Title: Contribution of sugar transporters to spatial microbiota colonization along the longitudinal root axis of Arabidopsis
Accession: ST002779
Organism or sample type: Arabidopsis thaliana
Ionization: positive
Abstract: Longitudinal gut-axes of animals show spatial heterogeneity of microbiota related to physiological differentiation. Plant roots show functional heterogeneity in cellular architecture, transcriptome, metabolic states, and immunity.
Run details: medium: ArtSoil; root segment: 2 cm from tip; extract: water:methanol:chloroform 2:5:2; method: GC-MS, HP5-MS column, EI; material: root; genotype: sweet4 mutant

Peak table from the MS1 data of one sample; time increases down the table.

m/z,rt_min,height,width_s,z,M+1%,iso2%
72.1,10.03,1.2e4,2,-,-,-
114.1,10.03,8.3e3,1,-,-,-
111.1,10.03,5.9e3,2,1,16,-
95.1,10.03,2.4e3,2,-,-,-
104.0,10.03,1.7e3,3,-,-,-
128.1,10.04,5.6e3,2,-,-,-
219.1,10.04,2.3e3,1,-,-,-
185.0,10.04,2.1e3,2,-,-,-
303.1,10.04,1.8e3,2,1,30,-
243.0,10.05,2.2e3,2,-,-,-
174.0,10.05,1.8e3,2,-,-,-
283.1,10.06,1.7e3,2,1,25,24
139.0,10.06,2.4e3,2,-,-,-
156.0,10.06,1.5e3,2,-,-,-
224.0,10.06,1.3e3,2,-,-,-
181.1,10.06,2.3e3,2,1,20,-
337.1,10.06,1.7e3,2,1,25,-
102.0,10.07,2.6e3,2,-,-,-
275.1,10.07,2.0e3,1,1,20,15
220.1,10.07,1.2e4,1,1,24,11
154.1,10.07,3.2e3,2,-,-,-
83.0,10.08,2.1e3,2,-,-,-
129.0,10.08,6.3e3,2,-,-,-
143.1,10.08,5.0e3,2,-,-,-
159.0,10.08,4.0e3,1,-,-,-
141.0,10.08,3.9e3,2,-,-,-
125.0,10.08,1.6e3,2,-,-,-
217.0,10.10,1.6e3,2,-,-,-
146.0,10.12,2.0e3,2,-,-,-
143.0,10.14,3.2e3,4,-,-,-
129.0,10.14,2.1e3,3,-,-,-
88.0,10.14,1.9e3,2,-,-,-
141.0,10.14,1.8e3,2,-,-,-
220.0,10.14,1.7e3,1,-,-,-
103.0,10.15,9.7e3,2,1,13,-
219.1,10.15,4.8e3,1,-,-,-
229.0,10.15,1.8e3,1,-,-,-
114.1,10.17,5.8e3,1,-,-,-
128.0,10.17,1.9e3,2,-,-,-
373.1,10.20,9.7e3,2,1,37,22
299.0,10.21,1.4e3,3,1,31,-
129.1,10.21,2.3e3,2,-,-,-
185.1,10.21,1.8e3,2,-,-,-
140.0,10.21,1.3e3,2,-,-,-
144.0,10.22,1.7e3,2,-,-,-
117.0,10.22,7.7e3,2,-,-,-
116.1,10.22,7.0e3,2,-,-,-
245.0,10.22,4.0e3,2,1,22,12
234.0,10.22,1.7e3,2,-,-,-
202.0,10.22,1.7e3,1,-,-,-
159.0,10.22,1.5e3,1,-,-,-
116.0,10.22,6.8e3,2,-,-,-
100.0,10.22,2.2e3,4,-,-,-
102.0,10.24,2.9e3,2,-,-,-
125.0,10.24,1.5e3,2,-,-,-
218.1,10.25,2.7e3,2,1,23,-
228.0,10.27,3.4e3,1,-,-,-
217.0,10.27,1.7e3,2,-,-,-
174.1,10.29,6.9e3,2,1,22,14
248.1,10.29,6.5e3,2,1,29,19
290.1,10.29,2.6e3,1,1,30,-
86.0,10.29,1.9e3,2,-,-,-
185.1,10.32,2.5e3,2,-,-,-
257.0,10.32,2.1e3,2,1,21,-
129.1,10.33,2.7e3,2,-,-,-
182.0,10.36,1.5e3,2,-,-,-
350.1,10.36,2.3e3,1,1,28,-
142.1,10.37,2.2e3,2,-,-,-
129.1,10.39,3.4e3,2,-,-,-
159.0,10.39,2.9e3,2,-,-,-
185.1,10.39,1.5e3,2,-,-,-
189.0,10.39,1.5e3,2,-,-,-
70.0,10.39,3.8e3,2,-,-,-
101.0,10.39,2.0e3,2,-,-,-
201.0,10.40,1.8e3,2,-,-,-
257.0,10.43,3.6e3,1,-,-,-
142.0,10.45,4.3e3,2,-,-,-
283.1,10.45,1.5e3,1,1,25,-
258.0,10.46,1.8e3,2,-,-,-
157.0,10.49,1.6e3,2,-,-,-
117.0,10.49,7.2e3,3,-,-,-
156.0,10.49,1.8e3,2,-,-,-
248.1,10.49,1.4e3,2,1,26,-
320.1,10.50,2.1e3,2,-,-,-
129.0,10.51,2.4e3,3,-,-,-
229.1,10.51,6.3e3,2,1,18,19
83.0,10.51,1.8e3,2,-,-,-
185.0,10.52,1.4e3,2,-,-,-
145.0,10.52,1.4e3,2,-,-,-
218.1,10.54,4.2e3,2,1,20,16
142.0,10.54,3.5e3,2,-,-,-
116.0,10.56,1.6e3,2,-,-,-
82.0,10.57,2.6e3,2,-,-,-
224.1,10.57,1.1e4,2,1,15,6
283.1,10.57,6.2e3,2,-,-,-
337.1,10.57,3.4e3,2,1,31,10
352.1,10.57,2.7e3,2,1,24,-
70.1,10.57,2.5e3,3,-,-,-
284.1,10.57,2.2e3,1,-,-,-
171.1,10.57,1.7e3,2,-,-,-
111.1,10.58,2.4e3,2,-,-,-
83.0,10.58,2.1e3,2,-,-,-
195.0,10.58,1.7e3,2,-,-,-
282.0,10.58,1.3e3,2,-,-,-
129.0,10.58,6.9e3,2,-,-,-
157.0,10.58,4.6e3,2,1,16,-
88.0,10.58,1.3e3,3,-,-,-
211.0,10.59,1.3e3,2,-,-,-
252.0,10.60,3.4e3,1,-,-,-
209.0,10.60,3.0e3,2,1,15,-
128.0,10.60,1.8e3,4,-,-,-
98.0,10.60,1.5e3,2,-,-,-
174.0,10.62,1.5e3,2,-,-,-
146.1,10.63,3.0e3,1,-,-,-
187.0,10.63,1.3e3,2,-,-,-
350.1,10.64,6.8e3,1,1,32,22
221.0,10.64,1.6e3,1,1,23,-
144.0,10.66,1.5e3,2,-,-,-
142.0,10.66,1.9e3,2,-,-,-
141.0,10.70,1.6e3,2,-,-,-
255.0,10.72,5.3e3,2,1,29,-
211.0,10.72,1.7e3,2,1,18,18
299.0,10.73,2.2e3,2,1,26,17
139.0,10.77,3.7e3,1,-,-,-
229.0,10.78,3.0e3,2,-,-,-
179.0,10.79,5.3e3,2,1,21,20
253.0,10.79,4.0e3,2,1,24,-
243.0,10.79,2.4e3,1,1,17,21
227.0,10.79,2.4e3,1,1,16,-
225.0,10.79,2.1e3,1,1,27,-
136.0,10.79,1.9e3,2,-,-,-
206.1,10.82,5.7e3,1,-,-,-
337.1,10.82,2.6e3,1,1,25,11
352.1,10.82,2.1e3,1,1,28,-
142.1,10.82,5.7e3,2,-,-,-
283.1,10.82,2.8e3,2,1,27,19
100.0,10.83,3.5e3,2,-,-,-
243.0,10.83,1.4e3,2,-,-,-
399.0,10.89,3.2e3,2,-,-,-
325.0,10.89,1.4e3,2,-,-,-
400.0,10.89,1.4e3,2,-,-,-
327.0,10.89,9.0e3,2,1,29,25
415.1,10.89,7.4e3,2,1,42,-
504.1,10.89,2.8e3,2,-,-,-
417.0,10.89,2.3e3,2,-,-,-
505.1,10.89,2.2e3,2,1,34,-
341.0,10.90,5.3e3,2,1,34,22
503.2,10.90,5.3e3,2,-,-,-
271.0,10.90,6.0e3,2,1,25,9
200.0,10.90,1.4e3,2,-,-,-
98.0,10.91,3.2e3,2,-,-,-
113.0,10.92,1.5e3,3,-,-,-
71.1,10.92,4.9e3,2,-,-,-
61.0,10.92,3.4e3,2,-,-,-
99.0,10.92,3.3e3,2,-,-,-
85.1,10.92,3.2e3,3,-,-,-
151.0,10.92,3.1e3,2,-,-,-
70.0,10.92,2.9e3,3,-,-,-
205.0,10.92,2.8e3,2,-,-,-
104.0,10.92,1.7e3,2,-,-,-
291.0,10.92,1.6e3,2,1,26,-
92.9,10.92,1.5e3,3,-,-,-
221.1,10.93,1.2e4,2,1,25,15
319.1,10.93,1.2e4,2,1,27,14
305.1,10.93,8.4e3,2,-,-,-
203.0,10.93,6.3e3,2,-,-,-
135.0,10.93,6.1e3,2,1,14,-
132.0,10.93,4.4e3,2,-,-,-
115.0,10.93,3.8e3,2,-,-,-
163.0,10.93,2.3e3,2,-,-,-
155.0,10.93,1.6e3,2,-,-,-
208.0,10.93,1.4e3,2,-,-,-
158.9,10.93,1.4e3,2,-,-,-
161.0,10.93,1.4e3,2,-,-,-
116.0,10.93,5.3e3,2,-,-,-
204.1,10.93,3.8e3,2,-,-,-
260.0,10.93,2.8e3,2,-,-,-
350.1,10.93,2.1e3,2,-,-,-
156.9,10.93,1.3e3,3,-,-,-
84.0,10.94,2.3e3,4,-,-,-
209.0,10.96,2.3e3,2,1,16,16
129.0,10.96,6.3e3,4,-,-,-
136.9,10.96,2.2e3,2,-,-,-
243.0,10.96,2.5e3,2,-,-,-
109.0,10.99,2.1e3,2,-,-,-
81.0,10.99,1.6e3,4,-,-,-
97.1,10.99,5.0e3,3,-,-,-
99.1,10.99,3.6e3,3,-,-,-
123.1,10.99,2.2e3,2,-,-,-
86.0,11.02,2.9e3,4,-,-,-
88.9,11.02,2.2e3,3,-,-,-
146.1,11.02,3.6e3,2,-,-,-
200.1,11.02,1.8e3,2,-,-,-
83.0,11.02,1.6e3,4,-,-,-
115.0,11.03,1.1e4,2,-,-,-
100.0,11.03,1.1e4,2,-,-,-
161.1,11.03,8.8e3,2,1,18,8
128.0,11.03,7.1e3,2,-,-,-
101.0,11.03,6.9e3,2,-,-,-
88.0,11.03,3.2e3,2,-,-,-
